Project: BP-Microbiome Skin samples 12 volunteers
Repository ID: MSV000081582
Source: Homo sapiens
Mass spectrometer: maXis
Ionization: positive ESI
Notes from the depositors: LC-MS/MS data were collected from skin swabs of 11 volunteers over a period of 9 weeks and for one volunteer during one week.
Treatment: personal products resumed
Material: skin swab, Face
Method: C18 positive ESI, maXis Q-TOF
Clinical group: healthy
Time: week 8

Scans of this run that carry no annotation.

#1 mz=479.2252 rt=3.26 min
86.0945 423
87.0415 350
107.0497 999
108.0530 554
129.0972 343
133.0651 408
137.0540 350
149.0627 503
151.1509 452
155.0874 387
159.0706 343
162.0935 387
175.1243 525
180.1610 408
187.1126 445
195.1189 430
197.0955 357
209.0749 357
227.0096 481
267.1262 365
279.1469 467
281.1523 912
285.1205 357
299.0526 350
299.1592 387
300.1296 547
300.1675 343
305.1441 430
318.1352 467
331.1582 343
365.1321 379
416.2248 401
425.1992 379
442.2892 416
461.2131 729
477.2129 372

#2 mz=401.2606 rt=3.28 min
95.0501 563
131.8905 509
133.0849 400
177.1321 663
187.1492 590
189.1152 536
199.1224 754
209.1210 372
215.9722 454
218.0426 390
221.1355 645
227.1056 363
243.1340 527
248.1064 400
251.1026 481
255.1701 409
267.1263 427
272.1403 390
295.6899 545
307.1758 372
330.1101 381
331.1874 363
343.1121 409
343.1857 400
347.1487 463
349.2000 527
351.2163 599
356.0537 400
365.1171 418
384.1154 454
384.2334 999
384.7354 527
385.2266 509
392.7487 699
395.2325 536
399.1905 409

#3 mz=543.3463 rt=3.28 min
118.0830 509
157.1335 500
165.0633 444
179.1087 620
180.9786 527
181.0401 398
185.1279 999
191.8423 574
193.0834 389
195.0596 500
228.1704 527
229.1311 647
237.0567 574
260.2057 407
290.1983 527
297.1068 435
303.1197 592
341.2146 435
342.9206 509
343.0910 592
344.1255 490
359.2345 509
363.0802 583
363.1256 657
412.2720 537
420.6779 749
439.2219 518
444.1351 407
453.1289 647
458.1361 426
495.2034 398
507.4883 527
509.0031 546
526.3348 546
541.2346 435
543.3511 518

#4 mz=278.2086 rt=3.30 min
99.0826 375
108.0510 254
121.0720 248
147.0777 289
149.0200 277
159.0957 260
173.0915 127
177.0025 248
191.0062 191
193.0972 231
197.0649 225
200.1494 341
215.1491 364
230.1565 364
231.0743 277
233.0791 300
233.1337 300
243.1601 185
249.0591 237
251.0994 254
258.1031 271
259.0717 219
260.2046 468
261.1332 191
261.1750 335
261.1974 375
267.0905 710
268.0930 329
269.3076 214
278.2083 999

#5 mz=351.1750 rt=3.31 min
107.0470 487
121.0414 198
139.0698 116
145.0978 405
148.8453 50
149.1025 512
161.0979 503
165.0888 347
183.1378 305
199.0568 380
201.0222 347
221.1150 388
239.0902 297
255.0462 330
279.1669 215
280.0312 545
280.1044 545
282.1710 471
283.1670 487
302.9985 305
315.1709 322
329.1969 446
333.1837 281
333.2091 355
334.0479 50
334.1641 272
334.1932 421
334.2477 289
345.0812 223
349.1957 339
351.1749 999

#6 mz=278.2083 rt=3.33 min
107.0551 285
121.0642 434
125.0590 372
150.8944 74
151.1289 391
181.9317 316
184.1398 285
190.0511 87
190.9758 279
215.1343 273
218.0688 304
219.1328 360
223.1681 379
230.0538 192
233.1032 211
241.0922 136
243.1307 161
247.0770 329
252.0736 323
258.0837 186
259.0427 304
260.1830 124
261.1985 391
267.0887 999
274.0717 168
278.2105 881

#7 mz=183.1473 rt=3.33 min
85.0994 205
97.9651 178
100.0804 127
115.9796 104
123.0419 154
141.9552 309
147.0583 168
148.9787 47
149.1049 141
151.0727 127
154.0585 181
155.0669 231
156.1378 912
157.1399 268
158.9778 144
159.9688 791
160.9666 181
162.8613 47
166.0954 194
167.1024 184
177.9823 158
183.1496 999

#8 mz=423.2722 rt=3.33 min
89.0580 343
101.0613 328
133.0920 496
140.0773 427
149.0563 420
165.0529 297
174.1653 526
177.1134 519
195.1744 290
197.0759 320
199.1240 473
209.1524 297
210.1195 496
214.0626 305
221.1398 579
224.1611 320
235.1091 640
243.1400 351
254.0659 633
265.1575 328
300.1158 488
303.0190 343
336.1036 313
347.0409 343
354.2364 458
361.1996 297
365.1548 351
378.2814 359
380.2481 336
382.1228 389
405.2101 297
406.2484 999
406.7482 366
415.2680 420
417.7469 526
423.2669 739

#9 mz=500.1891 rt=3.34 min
97.0353 435
117.0934 426
118.0699 620
121.0281 518
137.0562 407
140.0689 500
153.1075 574
155.0297 380
172.0520 370
173.0835 592
181.0517 999
193.0804 416
195.1189 380
234.9919 490
249.1499 601
258.1795 380
289.1796 416
310.1371 463
311.1427 361
317.0722 546
343.1081 435
349.0919 435
355.1312 648
369.9263 407
400.1956 518
408.1888 435
413.7988 565
425.0638 555
431.6510 370
445.2498 518
453.2047 435
470.2867 481
481.1959 416
484.2357 389
498.2638 380
498.6550 435

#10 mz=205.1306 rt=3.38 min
105.0286 145
111.1080 28
146.0526 28
154.8147 14
178.1239 164
181.9508 81
184.0754 161
185.1044 159
193.0808 140
194.0848 114
196.1341 59
200.2255 45
205.1302 999

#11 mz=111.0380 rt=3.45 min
87.0026 575
88.0231 999
90.0022 451
96.0060 557
99.0133 513
99.0272 557
105.0183 663

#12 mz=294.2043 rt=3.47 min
107.0839 303
121.0630 707
121.1047 236
151.1069 225
153.0868 314
159.1132 331
167.1102 230
173.1306 202
178.1229 230
178.8426 79
191.0747 281
194.1648 359
197.1234 303
203.1330 354
209.1179 281
217.1597 292
219.0514 196
233.1548 253
237.1483 101
241.1941 95
242.1429 51
259.1583 331
259.1850 438
275.2644 331
276.1292 202
276.1788 399
277.1046 225
277.1527 999
277.1807 326
278.0286 73
278.1579 651
294.2020 870

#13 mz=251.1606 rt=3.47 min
85.0646 606
117.0870 495
163.8013 51
171.0573 470
175.1085 580
178.1282 205
193.1551 487
194.9551 427
197.0257 213
202.0493 819
218.1275 179
220.8902 51
234.1211 401
234.9431 393
251.1598 999

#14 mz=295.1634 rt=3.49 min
121.0651 624
121.1026 300
127.1105 341
132.0754 173
157.1010 283
160.0600 179
174.1366 283
175.1059 300
177.1215 370
183.0463 266
185.1150 248
197.0313 341
219.1359 225
223.1682 179
237.2127 219
241.0893 271
241.1603 283
274.9612 202
275.1524 260
277.0979 306
277.1477 347
277.1709 312
279.1403 185
287.6841 410
288.0146 531
293.1758 173
295.1606 999

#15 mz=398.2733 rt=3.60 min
103.0746 301
133.0826 140
177.1102 186
181.1177 174
183.0993 186
191.1298 152
196.0615 171
199.0541 149
202.1116 177
207.1335 118
213.1099 171
221.1387 124
222.1923 205
224.1048 270
235.1553 236
253.1544 171
263.0836 155
266.0811 127
273.0231 118
293.1214 183
310.1129 192
311.1184 143
341.2513 211
342.2178 133
343.2556 140
345.2363 115
348.0085 127
361.2339 186
369.0898 164
378.2392 115
379.2451 177
381.2486 211
382.2591 130
389.1696 192
396.4546 130
398.2766 999

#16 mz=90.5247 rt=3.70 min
79.0157 336
80.0350 541
80.0582 99
88.0199 999

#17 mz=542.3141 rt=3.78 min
89.0600 314
104.1057 333
127.1308 278
129.1041 268
133.0816 319
133.0987 287
155.0685 592
156.0663 310
173.0770 407
174.0879 365
199.0962 273
217.1075 254
221.1476 254
241.0895 245
246.1003 259
266.0521 254
301.0985 278
302.1515 273
305.1529 476
327.0905 268
343.1551 541
345.2476 301
346.8933 222
363.2280 240
393.2078 416
409.1579 245
421.2124 236
433.3425 231
438.2457 324
507.5199 273
515.3152 240
525.2877 268
527.9919 236
536.7388 301
540.2817 240
542.3149 999

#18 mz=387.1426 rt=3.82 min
91.0370 593
101.0599 616
111.0452 604
143.1030 546
163.1154 685
167.0719 627
177.1006 685
183.1736 720
191.0745 558
193.1251 627
197.1237 662
207.1338 558
215.0706 593
237.0949 604
243.1715 651
248.0816 616
250.0550 616
263.0701 743
276.0736 546
277.0588 627
287.2026 569
289.0721 616
301.0952 593
307.2423 604
337.1073 999
338.1008 616
339.1251 813
349.1149 558
351.1452 697
352.1362 558
357.1240 651
361.2042 790
361.2835 558
370.1353 709
370.1909 616
385.2275 616

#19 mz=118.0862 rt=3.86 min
90.2836 15
118.0849 999

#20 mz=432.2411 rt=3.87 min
109.0971 478
114.1034 648
137.0913 478
169.0872 542
173.1209 999
181.0615 446
185.1314 510
187.0133 468
205.0844 574
207.1307 553
209.0865 468
212.0462 755
223.1238 553
229.1444 510
231.1378 457
238.1445 584
249.0718 489
250.0894 765
258.1051 468
259.1326 659
279.1072 510
304.1179 553
311.2216 670
312.2365 670
321.1850 617
322.1334 510
327.1587 701
334.2333 478
336.1003 574
337.0559 531
344.2288 617
353.2684 478
363.0120 489
377.2193 574
395.2800 627
396.1302 606

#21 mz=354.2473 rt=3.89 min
95.0851 202
103.0761 297
109.0951 144
111.0807 150
115.0397 144
119.0875 202
128.0402 225
133.1148 137
137.0588 222
145.1482 206
147.1014 401
147.1526 140
163.1483 199
191.1212 186
199.0794 235
202.1061 235
206.9191 157
207.1565 189
209.1338 232
210.1371 212
223.0556 170
227.1237 166
235.1476 212
241.0556 180
253.0596 163
260.1609 144
277.0884 147
285.1812 173
289.1226 157
293.0569 173
297.0590 206
297.1721 297
297.2132 150
352.2119 327
352.2492 193
354.2439 999

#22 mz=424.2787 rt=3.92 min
110.0690 417
126.0214 208
140.0704 283
141.0934 193
143.1053 263
155.0696 208
156.0737 224
164.1121 263
165.0864 252
188.0860 236
197.0818 256
197.1125 216
201.9507 201
203.0653 177
222.8182 177
231.1198 193
249.0986 346
263.1257 201
267.1655 208
274.0261 256
295.2287 185
299.1493 189
302.1136 212
313.1486 208
316.9984 220
323.1941 287
331.1260 177
359.0950 244
362.2096 185
365.2617 181
371.1361 185
378.2798 291
387.1966 228
406.2118 197
409.2545 205
424.2785 999

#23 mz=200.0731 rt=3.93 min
91.0528 381
97.9206 48
109.0608 236
124.0807 222
127.1113 319
155.0144 999
156.0191 290
159.9671 193
165.0889 150
181.0776 236
182.9604 125
183.1432 236
200.0715 979

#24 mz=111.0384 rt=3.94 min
87.0045 697
88.0199 999
97.0276 687
98.0052 708
99.0117 780
100.0317 739

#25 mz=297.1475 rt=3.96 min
99.0807 315
110.0669 274
135.1154 392
159.1134 339
163.1119 446
181.0623 327
192.1151 232
195.0802 226
199.0738 280
202.1570 178
205.0104 161
206.1049 440
210.1227 351
211.0689 268
219.0831 434
219.1802 149
221.0915 428
225.1119 280
237.0946 446
238.0955 375
239.0965 345
239.1641 214
250.1020 327
255.2114 351
257.2512 214
262.1881 238
277.1678 125
279.1367 256
295.1911 375
297.1436 999

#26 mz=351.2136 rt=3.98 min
87.0435 218
97.0002 20
103.0536 158
127.0299 94
133.0850 161
140.0586 97
155.0794 40
159.1134 171
207.1450 141
209.1153 151
237.1547 124
239.1580 104
245.1562 151
252.1339 168
257.2033 158
264.2167 20
271.1083 298
273.3123 20
276.1526 20
277.0917 194
289.7211 64
293.0058 64
295.1364 117
309.0881 131
312.9094 30
313.2084 248
315.2099 137
317.2284 124
323.1582 101
323.9664 114
331.2200 84
334.1788 124
349.1589 141
349.2260 131
351.2119 999

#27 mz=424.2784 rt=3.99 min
110.0752 533
131.0813 517
137.0704 381
147.0440 643
153.0856 415
156.0812 703
157.0912 390
167.0744 567
200.0961 525
209.0751 474
223.0882 483
225.1089 525
227.1223 466
235.0897 381
235.1750 517
239.8687 423
243.1589 491
245.1328 999
249.1397 500
250.9326 381
269.1903 576
276.1560 559
289.1124 432
295.2253 483
311.0975 449
315.1534 390
327.2163 466
329.2548 398
338.0019 381
351.2015 483
363.2129 567
365.9230 423
378.2742 406
387.2060 491
422.6701 542
424.2788 745

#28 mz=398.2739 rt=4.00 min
103.0706 376
117.0678 537
123.0443 322
124.0807 494
136.0737 634
147.1018 580
157.0987 462
175.0114 537
175.1297 333
187.1085 612
191.1272 290
195.1747 806
201.0280 526
210.0766 698
232.1454 601
235.1019 376
255.1733 462
293.1045 430
325.1805 473
329.1682 505
345.3030 226
347.2043 451
349.1964 623
361.2341 354
363.2129 548
365.2236 301
368.2120 290
379.1854 999
379.2956 247
381.1912 451
381.2300 408
383.2355 376
386.1559 569
396.1659 430
396.2133 354
396.3400 236

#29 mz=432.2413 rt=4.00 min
87.0268 391
95.0812 307
111.0409 307
111.1205 313
127.0635 307
140.1151 349
141.0556 343
147.1164 319
166.0661 488
181.1178 337
209.0895 415
212.1331 313
215.1579 379
215.1813 391
223.0942 337
224.0900 331
227.1282 349
231.1742 385
240.1046 596
242.1772 391
243.2054 313
274.1083 367
285.1241 373
287.1114 397
292.2271 457
293.2049 536
304.1511 307
334.2334 397
357.2365 319
368.2201 373
397.3023 361
398.2657 313
399.2065 349
414.2365 433
421.3878 427
432.2418 999

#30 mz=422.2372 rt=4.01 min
93.0701 341
109.1011 527
111.0954 434
113.0885 410
134.1006 387
139.0723 349
143.1053 426
171.0992 426
177.1269 565
187.1031 426
189.1179 403
194.1235 558
196.0811 519
199.1001 867
217.1086 349
227.1237 441
237.0812 441
243.1180 852
263.0902 418
265.1449 457
267.1645 364
271.1345 410
286.1690 403
303.1233 380
303.1648 387
316.0646 441
359.2419 589
361.1510 349
367.2361 403
370.9637 480
385.2225 403
387.1999 999
403.2123 395
403.2642 387
404.2469 426
420.3356 403

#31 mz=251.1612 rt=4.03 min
107.0861 250
123.0796 186
151.9783 82
193.1249 209
231.0442 213
235.1659 159
236.9557 91
251.1600 999

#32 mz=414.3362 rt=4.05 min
89.0693 139
125.0947 95
127.1441 137
139.0558 163
156.0786 121
172.1277 115
183.0732 104
184.0186 104
191.0749 119
210.1168 108
217.1921 91
221.1564 113
225.1088 132
229.1413 104
235.1658 93
245.1032 156
246.0565 132
247.1366 97
273.1249 141
277.2173 128
293.1724 104
306.1035 113
309.0425 128
317.2035 121
351.1305 95
352.2228 113
361.2263 95
367.0759 102
377.2387 126
379.2102 115
380.2678 97
395.2086 95
395.2432 139
397.2703 117
412.3567 121
414.3340 999

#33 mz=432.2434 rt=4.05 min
99.0450 482
121.0998 464
139.0323 446
142.1223 473
145.0978 535
147.1115 392
151.1119 392
155.1082 544
156.1358 642
159.0782 660
163.0441 553
173.1212 865
205.0872 482
224.0899 428
247.1300 526
251.7992 490
258.1126 669
264.1099 428
273.0855 526
293.2070 562
295.2148 428
297.1307 580
304.1589 508
311.2247 999
341.2439 518
377.2290 633
380.2523 410
395.2702 785
399.7268 419
400.2277 419
413.2378 455
415.1590 437
415.2336 446
430.1863 562
430.2152 455
432.2484 401

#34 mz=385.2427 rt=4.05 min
103.0737 446
104.0752 430
113.0568 430
119.0853 330
129.0882 538
137.0424 384
151.0704 377
160.0827 392
162.0784 353
181.0454 384
182.0901 476
189.1644 553
205.0701 338
231.1317 384
260.0710 500
267.1523 407
273.0921 346
289.1798 353
291.0930 361
293.1676 415
295.2592 476
297.1136 338
303.7880 438
308.0683 353
309.1178 453
323.2224 453
327.1190 338
329.2149 430
337.0995 338
339.1136 353
344.9445 515
351.2184 999
351.2431 346
356.0611 515
358.1348 400
370.4468 469

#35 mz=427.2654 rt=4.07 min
116.8591 91
121.1004 107
125.0902 128
140.0656 97
144.1057 83
145.0954 99
147.0994 144
155.1041 111
157.0712 122
167.0691 97
169.1181 115
183.1001 152
205.0501 115
208.0070 87
213.1069 128
216.1387 101
237.1208 190
244.1672 109
249.1501 87
250.1301 118
276.2054 89
277.0882 85
289.7006 83
311.1885 120
328.8940 109
344.9925 91
376.2738 89
377.2346 93
379.2672 109
385.0743 93
393.1917 85
395.2465 128
411.1384 85
424.9166 136
425.2814 136
427.2650 999

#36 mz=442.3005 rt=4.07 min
103.0737 856
115.0716 642
143.1171 728
167.0666 728
180.0731 756
183.0759 642
191.1418 756
207.1335 585
228.1013 942
232.1725 999
233.1550 827
266.1070 699
275.1854 628
279.0673 642
284.1647 814
287.1954 799
290.1102 614
310.1618 956
325.1731 656
349.0290 785
359.2115 728
365.1930 742
375.2103 599
387.2150 856
407.0413 927
407.1696 714
408.2413 799
409.2501 714
416.1479 656
422.2531 756
424.4701 956
426.2700 884
429.2508 714
431.0856 785
440.2223 585
440.2827 814

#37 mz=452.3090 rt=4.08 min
97.0628 417
120.0875 266
139.0472 351
139.1097 315
155.1066 236
156.0811 254
172.0651 297
179.1007 399
181.1257 339
207.0705 315
208.0787 284
253.1069 315
255.0461 369
265.1091 291
266.1038 327
267.1555 230
274.0851 345
277.1378 278
293.1724 297
293.2052 526
295.1431 236
299.0905 278
311.2130 635
318.8200 357
325.3524 333
356.1512 230
385.1094 393
389.2205 236
406.3129 321
425.1215 272
433.2263 381
433.2677 303
435.2271 272
449.7540 291
450.2432 248
452.3115 999

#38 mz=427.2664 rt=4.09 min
93.0701 275
109.0618 233
118.0852 225
120.0853 258
125.0969 316
133.0872 196
143.1029 221
147.0440 212
155.0670 270
165.0506 200
173.1413 250
178.0594 196
189.0879 270
202.0988 275
209.1383 320
221.1446 200
237.1700 179
245.1126 270
247.1429 216
259.1678 233
275.1229 191
289.2070 225
345.1478 196
367.1408 221
369.1089 221
370.6880 254
374.1791 204
377.2309 191
377.2850 200
393.2234 200
409.2552 183
410.1034 283
425.2248 225
425.2819 358
425.3349 187
427.2650 999

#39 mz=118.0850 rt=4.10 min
83.0127 173
98.9580 170
107.0326 247
112.1329 186
118.0853 999

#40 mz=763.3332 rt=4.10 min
110.0314 177
118.0852 187
161.0627 190
177.0528 180
225.1089 161
229.0571 200
236.1424 235
281.0968 187
285.1140 210
303.1717 210
333.0750 187
335.1789 203
358.1312 187
363.1749 145
365.7860 184
387.0862 171
388.1390 177
394.1346 187
402.2986 226
408.1291 145
446.2492 177
452.3423 187
459.1622 206
473.2060 142
491.1683 197
504.2691 151
533.1753 206
537.3146 145
541.2015 155
545.7386 161
693.4650 187
732.2608 171
745.3904 139
750.2294 174
761.3765 145
763.3363 999
